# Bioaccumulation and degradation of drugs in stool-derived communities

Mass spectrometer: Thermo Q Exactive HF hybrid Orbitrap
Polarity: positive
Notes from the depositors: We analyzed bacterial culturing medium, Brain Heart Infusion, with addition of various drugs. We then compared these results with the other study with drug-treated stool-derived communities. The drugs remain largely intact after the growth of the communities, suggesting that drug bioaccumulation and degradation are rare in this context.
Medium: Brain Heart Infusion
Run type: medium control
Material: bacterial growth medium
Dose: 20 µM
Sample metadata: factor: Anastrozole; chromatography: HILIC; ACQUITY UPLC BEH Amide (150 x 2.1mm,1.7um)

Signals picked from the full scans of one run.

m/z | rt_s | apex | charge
798.3501 | 150 | 4.7e5 | -
146.1652 | 150 | 4.3e5 | -
245.0510 | 151 | 3.1e6 | -
313.0383 | 151 | 2.0e6 | -
381.0259 | 151 | 1.5e6 | -
267.0717 | 151 | 7.4e5 | -
201.0870 | 151 | 7.4e5 | -
259.1031 | 151 | 7.3e5 | -
245.0896 | 151 | 6.4e5 | -
449.0135 | 151 | 4.7e5 | -
335.0590 | 151 | 4.5e5 | -
327.0904 | 151 | 3.8e5 | -
362.0200 | 151 | 4.1e6 | 1
294.0325 | 151 | 2.6e6 | -
566.8889 | 151 | 2.5e6 | 1
569.9750 | 151 | 2.0e6 | -
236.0716 | 151 | 1.6e6 | -
634.8764 | 151 | 1.4e6 | -
681.3222 | 151 | 1.3e6 | 1
136.0758 | 151 | 1.3e6 | -
547.2488 | 151 | 1.2e6 | 1
702.8642 | 151 | 1.2e6 | -
165.0547 | 151 | 1.1e6 | -
430.0075 | 151 | 9.7e5 | -
301.1106 | 151 | 9.3e5 | -
437.0859 | 151 | 9.2e5 | -
573.0609 | 151 | 8.1e5 | -
350.1212 | 151 | 8.0e5 | 1
607.7763 | 151 | 7.8e5 | 2
641.2694 | 151 | 7.7e5 | 2
505.0734 | 151 | 7.6e5 | -
569.2310 | 151 | 6.5e5 | -
218.1516 | 151 | 5.9e5 | -
705.9499 | 151 | 5.9e5 | -
641.0481 | 151 | 5.7e5 | -
703.3039 | 151 | 5.7e5 | 1
215.1270 | 151 | 5.5e5 | -
383.0780 | 151 | 5.4e5 | -
236.1119 | 151 | 5.1e5 | -
203.0767 | 151 | 4.8e5 | -
675.7646 | 151 | 4.4e5 | 2
565.9818 | 151 | 4.1e5 | -
709.0357 | 151 | 4.0e5 | -
497.9949 | 151 | 3.7e5 | -
637.2182 | 151 | 3.5e5 | -
517.0007 | 151 | 3.4e5 | -
498.9015 | 151 | 4.6e6 | 1
501.9874 | 151 | 3.4e6 | -
185.1149 | 151 | 2.4e6 | -
637.9619 | 151 | 1.5e6 | -
176.0658 | 151 | 1.4e6 | -
315.0904 | 151 | 1.2e6 | -
170.1004 | 151 | 1.0e6 | -
312.0408 | 151 | 6.1e5 | -
132.0034 | 151 | 6.0e5 | -
369.0987 | 151 | 5.7e5 | -
838.8383 | 151 | 5.4e5 | -
773.9370 | 151 | 5.2e5 | -
577.2268 | 151 | 4.6e5 | -
725.2854 | 151 | 4.0e5 | -
163.0472 | 151 | 3.7e5 | -
306.0753 | 151 | 3.7e5 | -
117.7277 | 151 | 3.3e5 | -
146.1176 | 152 | 4.5e6 | 1
126.1366 | 152 | 3.7e6 | -
70.0656 | 152 | 1.9e6 | -
399.2353 | 152 | 9.4e5 | -
80.1314 | 152 | 8.4e5 | -
206.0401 | 152 | 6.5e5 | -
519.1860 | 152 | 6.4e5 | -
105.0426 | 152 | 5.1e5 | -
274.0276 | 152 | 3.6e5 | -
301.0747 | 152 | 2.8e6 | -
377.9762 | 152 | 2.7e6 | -
369.0622 | 152 | 1.4e6 | -
216.0219 | 152 | 1.4e6 | -
345.1009 | 152 | 8.3e5 | -
313.0747 | 152 | 7.8e5 | -
437.0496 | 152 | 7.2e5 | -
381.0624 | 152 | 6.5e5 | -
331.0854 | 152 | 5.8e5 | -
513.2321 | 152 | 5.7e5 | -
581.9381 | 152 | 4.2e5 | -
413.0883 | 152 | 4.2e5 | -
541.1683 | 152 | 4.0e5 | -
402.1243 | 152 | 3.6e5 | -
343.0493 | 152 | 3.5e5 | -
148.0345 | 153 | 3.5e6 | -
228.0219 | 153 | 2.9e6 | -
296.0095 | 153 | 2.1e6 | -
445.9637 | 153 | 1.7e6 | -
180.0743 | 153 | 1.7e6 | -
376.1869 | 153 | 1.3e6 | -
521.1596 | 153 | 1.2e6 | -
277.1134 | 153 | 1.0e6 | -
513.9515 | 153 | 9.7e5 | -
263.0980 | 153 | 7.9e5 | -
296.1584 | 153 | 7.8e5 | -
555.2448 | 153 | 6.8e5 | 1
363.9969 | 153 | 6.7e5 | -
284.0093 | 153 | 6.5e5 | -
589.1466 | 153 | 5.5e5 | -
356.1797 | 153 | 5.1e5 | -
338.1694 | 153 | 4.7e5 | -
398.1274 | 153 | 4.3e5 | -
304.1243 | 153 | 4.2e5 | -
265.0593 | 153 | 3.7e5 | -
452.0995 | 153 | 3.5e5 | -
220.0193 | 153 | 3.2e5 | -
497.2043 | 153 | 2.2e6 | 1
433.2424 | 153 | 2.1e6 | -
499.1778 | 153 | 1.8e6 | 1
491.2503 | 153 | 1.2e6 | -
372.1767 | 153 | 8.3e5 | -
402.2348 | 153 | 7.4e5 | -
340.1847 | 153 | 6.5e5 | -
536.2693 | 153 | 6.4e5 | -
275.0616 | 153 | 5.8e5 | -
215.0404 | 153 | 5.7e5 | -
394.1585 | 153 | 5.2e5 | -
528.3027 | 153 | 4.8e5 | -
338.1188 | 153 | 4.5e5 | -
648.2626 | 153 | 3.8e5 | -
475.2226 | 153 | 3.0e6 | 1
247.0803 | 153 | 2.9e6 | 1
221.0956 | 153 | 2.3e6 | -
227.1027 | 153 | 2.2e6 | 1
311.0591 | 153 | 2.2e6 | -
282.1425 | 153 | 1.7e6 | -
255.1317 | 153 | 1.6e6 | -
279.1339 | 153 | 1.6e6 | -
225.0346 | 153 | 1.2e6 | -
393.0258 | 153 | 1.1e6 | -
380.1431 | 153 | 1.1e6 | -
209.0922 | 153 | 1.1e6 | -
318.2025 | 153 | 1.0e6 | -
249.0847 | 153 | 1.0e6 | -
274.1762 | 153 | 9.0e5 | -
379.0468 | 153 | 8.2e5 | -
523.2003 | 153 | 8.2e5 | -
330.1401 | 153 | 8.2e5 | -
374.2286 | 153 | 7.5e5 | -
271.0400 | 153 | 7.3e5 | -
461.0137 | 153 | 7.1e5 | -
382.1952 | 153 | 7.0e5 | -
552.2158 | 153 | 6.4e5 | -
384.1120 | 153 | 6.2e5 | -
252.0956 | 153 | 5.9e5 | -
299.0591 | 153 | 5.8e5 | -
373.1591 | 153 | 5.1e5 | -
370.1413 | 153 | 4.4e5 | -
324.0591 | 153 | 4.2e5 | -
387.1620 | 153 | 3.9e5 | -
393.2111 | 153 | 3.7e5 | -
150.9978 | 153 | 3.7e5 | -
300.1200 | 153 | 3.4e5 | -
192.0243 | 153 | 3.4e5 | -
69.0340 | 154 | 4.4e6 | -
184.0945 | 154 | 3.2e6 | -
325.0385 | 154 | 2.8e6 | -
205.0684 | 154 | 2.3e6 | -
303.0565 | 154 | 2.1e6 | -
100.0760 | 154 | 2.1e6 | -
167.0816 | 154 | 2.1e6 | -
199.1079 | 154 | 2.1e6 | 1
358.1611 | 154 | 1.8e6 | -
360.2131 | 154 | 1.7e6 | -
84.0812 | 154 | 1.5e6 | -
272.1606 | 154 | 1.3e6 | -
514.2873 | 154 | 1.3e6 | -
316.1869 | 154 | 1.2e6 | -
445.1928 | 154 | 1.0e6 | 1
186.0874 | 154 | 1.0e6 | -
245.1497 | 154 | 8.8e5 | -
231.0977 | 154 | 8.7e5 | -
68.0500 | 154 | 6.7e5 | -
440.1275 | 154 | 5.4e5 | -
80.0499 | 154 | 5.4e5 | -
143.1180 | 154 | 5.4e5 | -
375.1876 | 154 | 5.4e5 | -
597.2889 | 154 | 4.5e5 | -
163.1098 | 154 | 4.1e5 | -
383.2291 | 154 | 4.0e5 | -
171.1129 | 154 | 3.8e5 | -
354.0774 | 154 | 2.8e6 | -
101.0601 | 154 | 2.3e6 | -
316.1367 | 154 | 2.3e6 | -
530.2339 | 154 | 2.2e6 | 1
626.2797 | 154 | 1.4e6 | 1
571.2726 | 154 | 1.4e6 | -
501.2192 | 154 | 1.3e6 | -
628.3300 | 154 | 1.2e6 | -
138.0526 | 154 | 1.1e6 | -
126.0221 | 154 | 1.0e6 | -
334.1975 | 154 | 1.0e6 | -
553.3345 | 154 | 1.0e6 | 1
593.2541 | 154 | 9.1e5 | -
153.0659 | 154 | 8.5e5 | -
518.2459 | 154 | 7.6e5 | -
650.3119 | 154 | 7.3e5 | -
